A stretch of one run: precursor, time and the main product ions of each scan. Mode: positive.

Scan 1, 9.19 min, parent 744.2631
* 149.0193=26
* 163.0365=16
* 167.0318=29
* 181.0495=23
* 225.0249=22
* 237.0619=100
* 238.0627=23
* 239.0670=19
* 284.9977=13
* 299.0477=82
* 300.0506=13
* 341.0043=23
* 355.0591=34
* 356.0593=21
* 359.0171=47
* 360.0179=13
* 361.0150=13
* 371.0911=19
* 429.0830=29
* 467.0956=13
* 541.1172=15
* 573.4868=13

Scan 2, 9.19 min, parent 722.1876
* 223.0457=6
* 237.0623=18
* 238.0647=11
* 239.0599=12
* 284.9967=7
* 286.9923=7
* 299.0470=10
* 300.0516=6
* 301.0477=10
* 355.0601=11
* 356.0609=16
* 357.0591=22
* 358.0604=17
* 359.0197=9
* 360.0198=9
* 361.0184=11
* 362.0182=9
* 373.0901=6
* 430.0843=5
* 431.0813=7
* 432.0823=8
* 722.1872=100

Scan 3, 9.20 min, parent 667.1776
* 73.0107=8
* 149.0203=18
* 167.0317=15
* 221.0656=9
* 225.0260=21
* 239.0785=23
* 284.9969=13
* 299.0502=15
* 341.0084=24
* 342.0061=11
* 348.2444=13
* 355.0597=21
* 359.0187=65
* 360.0210=21
* 361.0172=13
* 366.2532=31
* 367.2593=8
* 374.2585=30
* 429.0818=12
* 630.5067=100
* 631.5120=45
* 632.5134=9

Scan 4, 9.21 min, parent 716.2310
* 223.0446=24
* 225.0255=13
* 237.0621=82
* 238.0632=22
* 281.0367=12
* 284.9968=27
* 299.0488=46
* 300.0506=12
* 341.0070=22
* 355.0597=100
* 356.0605=33
* 357.0586=22
* 359.0197=53
* 360.0209=13
* 361.0158=12
* 371.0930=25
* 429.0826=33
* 430.0847=16
* 445.1141=12
* 632.5269=26
* 633.5253=13
* 714.5309=16

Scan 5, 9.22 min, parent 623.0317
* 289.9308=6
* 329.9471=4
* 331.9424=10
* 351.9509=7
* 373.9556=4
* 393.9633=20
* 413.9712=9
* 415.9660=10
* 455.9807=16
* 457.9800=5
* 475.9887=18
* 477.9860=33
* 540.0039=87
* 541.0082=10
* 558.0132=23
* 559.0131=4
* 623.0316=100

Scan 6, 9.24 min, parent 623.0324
* 289.9306=4
* 329.9461=4
* 331.9429=10
* 351.9515=7
* 353.9448=4
* 393.9638=14
* 413.9681=11
* 415.9668=9
* 455.9835=13
* 457.9789=5
* 475.9904=15
* 477.9869=31
* 540.0040=80
* 541.0074=9
* 558.0148=27
* 623.0315=100

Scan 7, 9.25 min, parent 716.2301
* 223.0446=14
* 225.0261=10
* 237.0621=78
* 238.0633=18
* 239.0657=9
* 266.9840=10
* 281.0381=8
* 284.9961=20
* 297.0691=8
* 299.0485=37
* 341.0078=16
* 355.0603=100
* 356.0618=28
* 357.0605=15
* 359.0200=44
* 360.0205=15
* 361.0165=8
* 371.0902=19
* 372.0935=9
* 429.0827=29
* 430.0815=16
* 714.5247=9

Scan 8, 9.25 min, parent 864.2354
* 223.0455=15
* 299.0493=18
* 335.2444=15
* 355.0603=51
* 356.0601=19
* 357.0582=17
* 359.0214=16
* 418.9954=18
* 430.0789=13
* 563.0741=17
* 567.2120=13
* 584.1837=13
* 585.2079=14
* 603.2787=12
* 637.4819=100
* 638.4839=42
* 777.5456=15
* 801.5583=30
* 802.5556=25
* 860.2052=33
* 861.2081=62
* 862.2067=38

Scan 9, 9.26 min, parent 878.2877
* 239.0759=5
* 299.0489=9
* 355.0598=23
* 356.0620=11
* 357.0572=6
* 359.0474=34
* 360.0470=9
* 361.0462=6
* 371.0915=10
* 433.0701=30
* 434.0709=12
* 435.0698=5
* 467.0974=33
* 468.0999=12
* 469.0956=9
* 541.1180=100
* 542.1201=50
* 543.1179=38
* 544.1178=11
* 615.1388=10
* 616.1401=8
* 617.1359=5

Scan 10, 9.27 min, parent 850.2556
* 223.0458=20
* 225.0260=6
* 281.0376=11
* 284.9968=14
* 297.0697=8
* 299.0495=29
* 300.0502=7
* 341.0078=10
* 355.0607=100
* 356.0611=34
* 357.0586=18
* 359.0197=28
* 360.0204=10
* 361.0173=5
* 371.0923=39
* 372.0936=14
* 373.0857=9
* 429.0825=25
* 430.0840=11
* 431.0812=6
* 445.1136=12
* 446.1146=5

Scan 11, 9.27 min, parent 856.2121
* 223.0456=4
* 284.9965=3
* 299.0501=5
* 300.0506=3
* 301.0481=4
* 355.0602=13
* 356.0610=12
* 357.0594=16
* 358.0587=7
* 359.0201=4
* 359.0553=3
* 360.0203=4
* 361.0185=5
* 371.0924=4
* 372.0930=4
* 373.0898=5
* 374.0897=3
* 429.0812=2
* 430.0823=3
* 431.0814=4
* 432.0818=3
* 856.2119=100

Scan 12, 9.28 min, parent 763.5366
* 194.9833=2
* 239.2191=1
* 312.2514=1
* 313.2635=2
* 314.2601=1
* 483.1682=2
* 483.2966=2
* 484.1705=1
* 484.2897=1
* 495.2910=6
* 496.2898=2
* 497.3045=8
* 498.3090=2
* 507.2950=3
* 508.2943=1
* 509.3030=3
* 510.3068=1
* 589.4850=1
* 760.5811=1
* 761.4799=1
* 761.5582=1
* 763.5354=100

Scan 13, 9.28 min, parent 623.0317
* 269.9191=4
* 289.9294=4
* 309.9371=4
* 331.9435=8
* 351.9515=8
* 353.9434=4
* 393.9621=18
* 413.9686=14
* 415.9650=8
* 455.9796=16
* 457.9771=5
* 475.9890=17
* 477.9871=32
* 540.0033=76
* 541.0093=7
* 558.0159=24
* 623.0310=100

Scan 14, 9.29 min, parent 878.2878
* 239.0780=12
* 284.9980=7
* 299.0487=21
* 300.0503=7
* 355.0606=43
* 356.0608=19
* 357.0589=14
* 359.0469=32
* 360.0483=10
* 371.0929=12
* 429.0814=10
* 433.0694=34
* 434.0692=9
* 435.0700=8
* 467.0973=32
* 468.0986=12
* 469.0968=10
* 541.1181=100
* 542.1194=43
* 543.1166=33
* 544.1183=10
* 615.1393=11

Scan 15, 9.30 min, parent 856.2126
* 223.0457=4
* 284.9966=3
* 299.0502=5
* 300.0504=3
* 301.0480=3
* 343.0056=2
* 355.0603=11
* 356.0616=10
* 357.0591=13
* 358.0595=5
* 359.0196=4
* 359.0559=2
* 360.0205=3
* 361.0175=4
* 371.0930=3
* 372.0930=3
* 373.0900=4
* 374.0902=2
* 430.0828=2
* 431.0815=3
* 432.0813=2
* 856.2123=100

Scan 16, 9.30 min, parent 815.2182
* 147.0403=7
* 149.0199=17
* 167.0323=14
* 221.0665=19
* 225.0257=14
* 239.0786=33
* 240.0790=7
* 266.9848=8
* 281.0378=21
* 284.9963=20
* 299.0494=51
* 300.0499=14
* 301.0475=7
* 341.0083=9
* 344.9669=7
* 355.0608=100
* 356.0614=34
* 357.0593=20
* 359.0198=23
* 360.0197=7
* 415.0299=17
* 429.0826=7

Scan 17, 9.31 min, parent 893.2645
* 149.0200=7
* 167.0324=7
* 223.0455=15
* 225.0266=7
* 239.0781=11
* 281.0387=10
* 284.9964=12
* 299.0495=30
* 300.0505=7
* 341.0076=9
* 355.0605=100
* 356.0612=33
* 357.0594=20
* 359.0195=29
* 360.0217=10
* 371.0927=26
* 372.0939=8
* 415.0303=8
* 429.0830=27
* 430.0840=10
* 431.0802=7
* 445.1140=9

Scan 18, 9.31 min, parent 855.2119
* 223.0460=6
* 281.0378=4
* 284.9964=5
* 299.0502=8
* 300.0502=4
* 301.0480=4
* 341.0084=4
* 343.0055=3
* 355.0608=23
* 356.0613=17
* 357.0591=17
* 358.0593=5
* 359.0200=7
* 360.0202=5
* 361.0176=5
* 371.0928=6
* 372.0935=5
* 373.0899=5
* 429.0832=4
* 430.0834=4
* 431.0814=5
* 855.2116=100

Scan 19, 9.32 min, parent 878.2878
* 149.0201=12
* 221.0665=13
* 239.0784=20
* 281.0364=11
* 284.9962=11
* 299.0486=34
* 300.0500=14
* 355.0609=88
* 356.0615=43
* 357.0584=23
* 359.0469=33
* 371.0930=17
* 429.0826=12
* 433.0694=33
* 467.0985=36
* 468.0981=14
* 469.0980=12
* 541.1185=100
* 542.1191=48
* 543.1169=34
* 544.1163=12
* 615.1390=12

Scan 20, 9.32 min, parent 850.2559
* 223.0458=20
* 225.0264=6
* 266.9850=6
* 281.0375=11
* 284.9962=15
* 297.0698=8
* 299.0496=29
* 300.0504=8
* 341.0078=12
* 355.0607=100
* 356.0612=35
* 357.0589=20
* 359.0196=28
* 360.0198=9
* 361.0177=6
* 371.0925=36
* 372.0936=13
* 373.0863=8
* 429.0826=24
* 430.0835=10
* 431.0815=6
* 445.1144=11

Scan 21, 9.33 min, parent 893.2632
* 149.0201=8
* 167.0321=8
* 223.0459=15
* 225.0262=7
* 239.0789=14
* 281.0381=10
* 284.9975=13
* 299.0494=31
* 300.0499=9
* 341.0089=9
* 355.0608=100
* 356.0616=32
* 357.0590=19
* 359.0197=29
* 360.0198=10
* 371.0929=22
* 372.0939=8
* 415.0298=9
* 429.0831=23
* 430.0839=9
* 431.0822=7
* 445.1138=6

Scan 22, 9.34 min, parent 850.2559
* 149.0198=5
* 223.0458=20
* 225.0260=7
* 266.9847=7
* 281.0375=12
* 284.9964=17
* 297.0698=7
* 299.0495=32
* 300.0501=8
* 341.0084=12
* 355.0608=100
* 356.0614=34
* 357.0589=20
* 359.0197=31
* 360.0205=10
* 361.0183=6
* 371.0927=32
* 372.0931=12
* 373.0854=7
* 429.0826=22
* 430.0838=9
* 445.1143=9

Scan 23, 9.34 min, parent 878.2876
* 167.0326=10
* 223.0462=9
* 239.0770=10
* 299.0480=25
* 355.0605=51
* 356.0607=22
* 357.0591=14
* 359.0462=33
* 360.0434=9
* 371.0927=21
* 429.0801=17
* 433.0679=28
* 434.0709=10
* 435.0679=8
* 467.0980=33
* 468.0989=12
* 469.0944=9
* 541.1198=100
* 542.1196=52
* 543.1158=30
* 544.1162=14
* 615.1358=12

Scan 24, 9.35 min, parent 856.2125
* 223.0453=7
* 284.9969=5
* 286.9945=4
* 299.0505=9
* 300.0508=6
* 301.0480=8
* 355.0604=24
* 356.0617=20
* 357.0591=25
* 358.0587=12
* 359.0195=7
* 359.0563=4
* 360.0203=6
* 361.0182=8
* 371.0927=6
* 372.0932=6
* 373.0894=8
* 374.0914=4
* 429.0830=3
* 430.0817=4
* 431.0809=7
* 856.2121=100

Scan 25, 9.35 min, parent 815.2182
* 147.0401=6
* 149.0198=12
* 167.0326=11
* 221.0666=14
* 225.0259=13
* 239.0781=30
* 240.0779=6
* 281.0363=15
* 284.9966=15
* 299.0487=39
* 300.0497=11
* 344.9657=6
* 355.0602=75
* 356.0616=23
* 357.0598=13
* 359.0189=19
* 415.0289=12
* 495.2893=9
* 777.5527=100
* 778.5549=44
* 779.5601=11
* 813.5281=23

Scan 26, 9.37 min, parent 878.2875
* 223.0448=14
* 239.0782=14
* 299.0483=27
* 355.0621=70
* 356.0619=35
* 357.0583=13
* 359.0218=24
* 359.0484=42
* 371.0912=18
* 429.0813=15
* 433.0698=25
* 434.0711=12
* 467.0965=31
* 468.1006=18
* 469.0973=16
* 541.1174=100
* 542.1187=51
* 543.1193=36
* 544.1140=12
* 615.1426=11
* 777.5510=28
* 813.5305=16

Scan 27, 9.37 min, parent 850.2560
* 167.0326=6
* 223.0457=21
* 225.0261=7
* 266.9851=6
* 281.0379=10
* 284.9964=15
* 297.0694=8
* 299.0497=34
* 300.0501=8
* 341.0072=11
* 355.0607=100
* 356.0609=35
* 357.0585=19
* 359.0197=30
* 360.0201=11
* 361.0175=6
* 371.0928=38
* 372.0930=13
* 373.0870=8
* 429.0826=25
* 430.0834=11
* 445.1148=12

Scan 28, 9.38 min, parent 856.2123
* 223.0460=5
* 224.0460=3
* 284.9955=5
* 299.0513=9
* 300.0499=4
* 301.0483=6
* 355.0606=20
* 356.0613=17
* 357.0587=24
* 358.0591=10
* 359.0190=7
* 359.0544=4
* 360.0199=6
* 361.0172=7
* 371.0920=6
* 372.0941=5
* 373.0905=8
* 374.0898=4
* 430.0825=4
* 431.0806=8
* 432.0801=4
* 856.2117=100

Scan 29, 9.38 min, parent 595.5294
* 81.0341=5
* 85.0675=5
* 95.0536=5
* 97.0699=5
* 109.0710=9
* 135.0891=4
* 149.1063=4
* 239.2193=7
* 247.2265=5
* 265.2375=6
* 281.0352=4
* 284.9970=4
* 299.0508=7
* 310.2992=17
* 311.2442=7
* 313.2624=100
* 314.2661=27
* 339.2793=57
* 340.2812=17
* 341.2916=9
* 577.5175=29
* 578.5202=11

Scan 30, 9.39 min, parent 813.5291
* 149.0197=2
* 167.0321=2
* 221.0660=2
* 225.0250=2
* 239.0782=4
* 281.0378=2
* 284.9955=3
* 299.0490=6
* 355.0598=10
* 356.0606=3
* 359.0182=3
* 495.2901=12
* 496.2922=3
* 523.3209=5
* 777.5527=100
* 778.5554=50
* 779.5591=11
* 780.5585=2
* 813.5298=20

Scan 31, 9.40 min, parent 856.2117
* 223.0466=5
* 225.0433=3
* 284.9971=4
* 286.9941=3
* 299.0508=6
* 300.0492=5
* 301.0499=4
* 355.0598=14
* 356.0618=13
* 357.0583=17
* 358.0575=8
* 359.0194=6
* 359.0560=3
* 360.0206=4
* 361.0176=6
* 371.0912=3
* 372.0928=4
* 373.0914=5
* 374.0906=3
* 430.0827=3
* 431.0809=4
* 856.2113=100

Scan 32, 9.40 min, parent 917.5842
* 551.2629=100
* 552.2690=52
* 553.2696=13
* 579.2623=5
* 607.2557=7
* 621.2711=30
* 622.2753=12
* 623.2507=6
* 638.2726=12
* 639.2814=60
* 640.2857=27
* 641.2859=6
* 751.5388=10
* 830.5720=10
* 831.5803=6
* 856.2108=10
* 857.2085=9
* 858.2076=7
* 899.5714=7
* 900.5747=5
* 915.1785=43
* 917.5852=70

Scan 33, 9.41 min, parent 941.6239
* 223.0465=4
* 237.0621=13
* 238.0622=3
* 284.9978=3
* 299.0499=6
* 300.0519=3
* 355.0604=18
* 356.0626=9
* 357.0586=4
* 359.0206=6
* 371.0938=5
* 429.0828=7
* 430.0836=4
* 573.2425=3
* 659.3635=4
* 661.2642=8
* 662.2637=3
* 777.5487=6
* 855.2110=4
* 856.2156=3
* 939.5707=7
* 941.6230=100

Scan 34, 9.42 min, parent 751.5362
* 239.2199=1
* 311.2463=2
* 313.2625=1
* 469.2685=1
* 475.3211=1
* 495.2896=7
* 496.2930=2
* 497.3054=15
* 498.3091=4
* 499.3129=1
* 523.3195=1
* 751.5355=100

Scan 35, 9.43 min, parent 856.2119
* 223.0442=6
* 284.9960=4
* 299.0514=7
* 300.0505=3
* 301.0470=4
* 355.0617=15
* 356.0607=11
* 357.0591=16
* 358.0578=8
* 359.0195=5
* 360.0215=4
* 361.0158=6
* 371.0933=4
* 372.0951=3
* 373.0891=6
* 374.0865=3
* 430.0860=3
* 431.0855=4
* 575.2113=24
* 576.2161=10
* 577.2139=6
* 856.2115=100

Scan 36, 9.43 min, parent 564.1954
* 83.0507=6
* 95.0526=12
* 121.0731=8
* 123.0878=16
* 133.0375=6
* 135.0889=10
* 151.0864=18
* 157.0772=8
* 185.1110=7
* 205.1406=6
* 217.1404=13
* 237.2076=9
* 282.2674=19
* 283.1899=9
* 310.2988=12
* 311.2457=70
* 312.2480=8
* 313.2616=100
* 314.2636=11
* 473.3349=6
* 549.4877=24
* 550.4908=6

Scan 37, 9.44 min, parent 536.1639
* 147.0407=14
* 149.0194=32
* 167.0321=24
* 221.0662=7
* 223.0455=7
* 225.0250=9
* 239.0780=12
* 281.0370=39
* 282.0385=11
* 282.2658=9
* 283.0293=6
* 299.0494=100
* 300.0499=29
* 301.0479=16
* 326.9557=8
* 341.0076=5
* 344.9670=20
* 345.9673=5
* 359.0197=13
* 415.0297=23
* 416.0298=8
* 417.0291=5

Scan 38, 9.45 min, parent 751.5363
* 239.2207=1
* 243.0678=1
* 311.2458=3
* 312.2494=1
* 313.2629=2
* 314.2651=1
* 339.2808=2
* 475.3197=1
* 495.2887=9
* 496.2936=3
* 497.3054=17
* 498.3088=5
* 499.3125=1
* 575.5012=1
* 751.5362=100

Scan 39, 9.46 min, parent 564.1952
* 95.0547=13
* 109.0704=12
* 119.0557=15
* 123.0901=16
* 145.0774=12
* 147.0923=12
* 151.0874=27
* 165.1058=10
* 171.0947=10
* 183.0950=10
* 185.1124=10
* 197.1104=11
* 217.1387=18
* 282.2657=69
* 283.2670=11
* 310.2996=33
* 311.2474=61
* 313.2620=100
* 327.3289=13
* 473.3399=15
* 474.3421=13
* 549.4857=25

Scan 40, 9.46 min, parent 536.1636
* 147.0400=13
* 149.0194=33
* 167.0320=27
* 221.0677=6
* 223.0480=7
* 225.0261=10
* 239.0783=11
* 281.0372=47
* 282.0402=10
* 282.2650=9
* 283.0313=6
* 299.0490=100
* 300.0494=28
* 301.0471=15
* 326.9542=9
* 344.9669=19
* 345.9660=5
* 359.0193=12
* 360.0199=5
* 415.0308=24
* 416.0309=7
* 417.0268=6

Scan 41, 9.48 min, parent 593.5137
* 81.0347=10
* 83.0518=8
* 95.0526=9
* 97.0689=7
* 107.0543=6
* 109.0707=11
* 121.0724=12
* 135.0901=12
* 149.1072=8
* 237.2033=9
* 265.2381=11
* 310.2992=7
* 311.2464=100
* 312.2494=21
* 313.2616=58
* 314.2654=11
* 337.2629=29
* 339.2791=80
* 340.2829=18
* 575.5016=41
* 576.5032=21
* 593.5146=12

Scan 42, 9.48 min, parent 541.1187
* 73.0097=1
* 147.0394=2
* 149.0200=5
* 151.0173=3
* 167.0326=3
* 256.2498=2
* 257.2498=1
* 281.0352=3
* 282.2656=3
* 283.0336=4
* 283.2491=1
* 284.2758=2
* 299.0489=7
* 300.0505=5
* 301.0461=6
* 303.0482=3
* 311.2845=2
* 328.9581=1
* 346.9615=2
* 361.0226=2
* 417.0219=3
* 541.1189=100

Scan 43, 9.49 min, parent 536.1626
* 147.0398=15
* 149.0209=18
* 150.0204=12
* 167.0332=22
* 221.0648=8
* 223.0468=14
* 225.0249=8
* 239.0795=12
* 281.0389=24
* 282.0367=14
* 282.2652=41
* 299.0489=100
* 300.0507=23
* 301.0457=14
* 326.9591=11
* 344.9650=24
* 359.0197=13
* 415.0306=16
* 416.0310=10
* 417.0255=9
* 451.4305=9
* 533.4955=8

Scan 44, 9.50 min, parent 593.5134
* 81.0357=3
* 95.0533=10
* 97.0698=3
* 109.0709=7
* 121.0731=4
* 123.0884=7
* 135.0900=5
* 137.1059=4
* 149.1067=4
* 239.2195=5
* 245.2089=4
* 257.2316=5
* 263.2222=9
* 310.3011=4
* 311.2460=19
* 313.2621=100
* 314.2655=24
* 337.2631=52
* 338.2675=12
* 339.2788=14
* 575.5026=30
* 576.5068=11

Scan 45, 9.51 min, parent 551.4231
* 95.0531=23
* 105.0390=29
* 107.0542=22
* 119.0566=33
* 133.0743=28
* 145.0757=30
* 147.0930=19
* 157.0761=34
* 159.0930=30
* 161.1082=22
* 171.0941=29
* 173.1096=21
* 175.1254=18
* 177.1411=21
* 191.1220=25
* 197.1126=21
* 205.1391=79
* 209.1123=22
* 267.1981=18
* 459.3584=100
* 460.3625=48
* 551.4225=44

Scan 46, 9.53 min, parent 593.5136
* 81.0355=4
* 95.0531=8
* 97.0684=3
* 109.0709=8
* 121.0723=4
* 123.0890=6
* 133.0746=3
* 135.0877=4
* 137.1048=4
* 149.1065=3
* 239.2203=6
* 245.2099=6
* 257.2321=3
* 263.2223=8
* 311.2444=6
* 313.2624=100
* 314.2664=21
* 337.2634=58
* 338.2670=16
* 339.2772=7
* 575.5026=22
* 576.5049=13

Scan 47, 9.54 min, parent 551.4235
* 95.0530=23
* 107.0542=24
* 119.0562=43
* 121.0724=32
* 133.0740=25
* 135.0549=21
* 147.0915=29
* 157.0766=34
* 159.0937=23
* 169.0786=22
* 171.0944=28
* 173.1089=21
* 175.1268=24
* 177.1417=31
* 187.1278=22
* 191.1225=32
* 197.1124=21
* 205.1390=84
* 209.1130=22
* 459.3578=100
* 460.3590=50
* 551.4232=56

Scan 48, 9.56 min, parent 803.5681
* 313.2615=1
* 337.2650=1
* 339.2791=1
* 497.3062=3
* 498.3117=1
* 499.3228=1
* 521.3073=8
* 522.3114=3
* 523.3205=7
* 524.3243=2
* 525.3237=1
* 547.3167=1
* 765.5553=1
* 800.6146=1
* 803.5688=100

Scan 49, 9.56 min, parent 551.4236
* 95.0537=19
* 105.0394=17
* 107.0553=16
* 119.0571=30
* 121.0726=24
* 133.0746=29
* 145.0753=22
* 147.0905=24
* 157.0763=25
* 159.0918=21
* 171.0940=28
* 173.1091=17
* 175.1261=15
* 177.1418=23
* 183.0943=17
* 187.1267=16
* 191.1230=21
* 197.1118=19
* 205.1394=63
* 459.3579=100
* 460.3619=37
* 551.4238=41

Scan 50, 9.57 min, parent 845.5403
* 299.0512=3
* 339.2806=3
* 355.0584=11
* 356.0599=2
* 359.0171=3
* 371.0906=3
* 429.0882=2
* 497.3062=5
* 498.3171=2
* 521.3057=2
* 614.4833=2
* 777.5519=100
* 778.5566=51
* 779.5588=14
* 780.5631=2

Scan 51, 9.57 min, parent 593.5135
* 81.0340=5
* 83.0514=6
* 95.0522=13
* 109.0710=7
* 121.0722=5
* 123.0860=5
* 175.1291=6
* 245.2139=8
* 257.2316=4
* 263.2213=9
* 310.2993=11
* 311.2450=25
* 313.2623=100
* 314.2659=26
* 337.2636=53
* 338.2713=8
* 339.2787=23
* 340.2827=5
* 575.5035=27
* 576.5041=16
* 590.4778=10
* 591.4796=8

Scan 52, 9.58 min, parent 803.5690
* 313.2617=2
* 337.2642=1
* 497.3059=12
* 498.3071=3
* 499.3165=1
* 521.3063=2
* 522.3115=1
* 523.3232=2
* 524.3297=1
* 547.3215=4
* 548.3258=2
* 765.5554=1
* 800.5978=1
* 801.5979=1
* 803.5684=100

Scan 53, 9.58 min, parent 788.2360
* 223.0453=20
* 237.0627=61
* 238.0632=13
* 266.9839=9
* 281.0384=14
* 284.9966=21
* 299.0498=38
* 300.0500=9
* 341.0067=12
* 355.0607=100
* 356.0623=32
* 357.0584=13
* 359.0190=38
* 360.0218=11
* 371.0927=45
* 372.0928=13
* 373.0872=11
* 429.0826=32
* 430.0822=10
* 445.1172=12
* 785.1898=9
* 788.2387=8

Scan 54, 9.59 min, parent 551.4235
* 107.0555=29
* 119.0567=48
* 121.0724=33
* 133.0741=34
* 145.0760=46
* 147.0914=32
* 157.0768=44
* 159.0929=35
* 161.1088=31
* 171.0939=42
* 173.1097=28
* 175.1256=29
* 177.1416=27
* 183.0954=27
* 185.1102=28
* 191.1220=28
* 197.1118=31
* 205.1397=57
* 209.1135=29
* 459.3581=100
* 460.3616=54
* 551.4233=44

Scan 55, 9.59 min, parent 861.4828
* 270.9708=1
* 373.0646=2
* 467.0986=1
* 497.3061=1
* 541.1202=1
* 581.2377=2
* 583.2509=10
* 584.2559=4
* 585.2346=1
* 605.2403=5
* 606.2428=1
* 777.5439=2
* 778.5580=1
* 795.2065=2
* 796.2046=3
* 797.2035=1
* 803.5687=11
* 804.5685=4
* 805.5651=1
* 858.2091=2
* 859.2051=2
* 861.4820=100

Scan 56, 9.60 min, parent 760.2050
* 223.0456=58
* 224.0459=10
* 225.0254=23
* 266.9850=6
* 281.0373=21
* 282.0365=5
* 284.9969=18
* 285.9967=6
* 297.0702=15
* 299.0491=65
* 300.0510=16
* 301.0468=7
* 341.0101=6
* 355.0608=100
* 356.0615=37
* 357.0586=21
* 359.0176=16
* 371.0916=34
* 372.0939=11
* 373.0858=9
* 429.0830=21
* 430.0840=10

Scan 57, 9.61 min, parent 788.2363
* 149.0207=8
* 223.0455=17
* 225.0262=9
* 237.0628=64
* 238.0636=11
* 239.0716=6
* 281.0371=17
* 284.9959=18
* 299.0490=45
* 300.0508=9
* 341.0082=15
* 355.0610=100
* 356.0612=26
* 357.0593=16
* 359.0194=37
* 360.0188=14
* 371.0927=35
* 372.0938=9
* 415.0293=9
* 429.0827=28
* 430.0817=10
* 445.1157=9

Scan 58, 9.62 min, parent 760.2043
* 223.0460=53
* 224.0468=9
* 225.0252=20
* 266.9842=7
* 281.0377=24
* 282.0399=5
* 283.0356=5
* 284.9966=19
* 297.0697=14
* 299.0493=64
* 300.0497=15
* 301.0481=11
* 341.0068=7
* 355.0610=100
* 356.0614=34
* 357.0585=21
* 359.0191=18
* 371.0934=35
* 372.0932=14
* 373.0860=8
* 429.0831=19
* 430.0830=9

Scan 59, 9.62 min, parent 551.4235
* 107.0549=24
* 119.0569=60
* 121.0725=46
* 143.0592=22
* 145.0756=43
* 147.0914=37
* 157.0773=32
* 159.0927=33
* 161.1091=25
* 171.0941=37
* 173.1094=25
* 175.1258=23
* 177.1410=26
* 183.0953=30
* 185.1111=31
* 195.0969=22
* 197.1123=30
* 205.1393=86
* 209.1133=30
* 459.3578=100
* 460.3620=65
* 551.4226=48

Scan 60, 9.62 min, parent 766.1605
* 194.9822=2
* 223.0454=5
* 224.0461=3
* 225.0437=4
* 226.0282=2
* 283.0362=2
* 284.9938=3
* 299.0495=9
* 300.0493=5
* 301.0474=7
* 302.0495=2
* 355.0599=8
* 356.0627=6
* 357.0573=10
* 358.0596=6
* 359.0520=2
* 371.0938=2
* 372.0940=3
* 373.0883=2
* 374.0900=2
* 431.0848=2
* 766.1603=100

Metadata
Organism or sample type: Cyanobacteria
MS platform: maXis
Sample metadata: method: C18 reversed phase, ESI, maXis Q-TOF
Study: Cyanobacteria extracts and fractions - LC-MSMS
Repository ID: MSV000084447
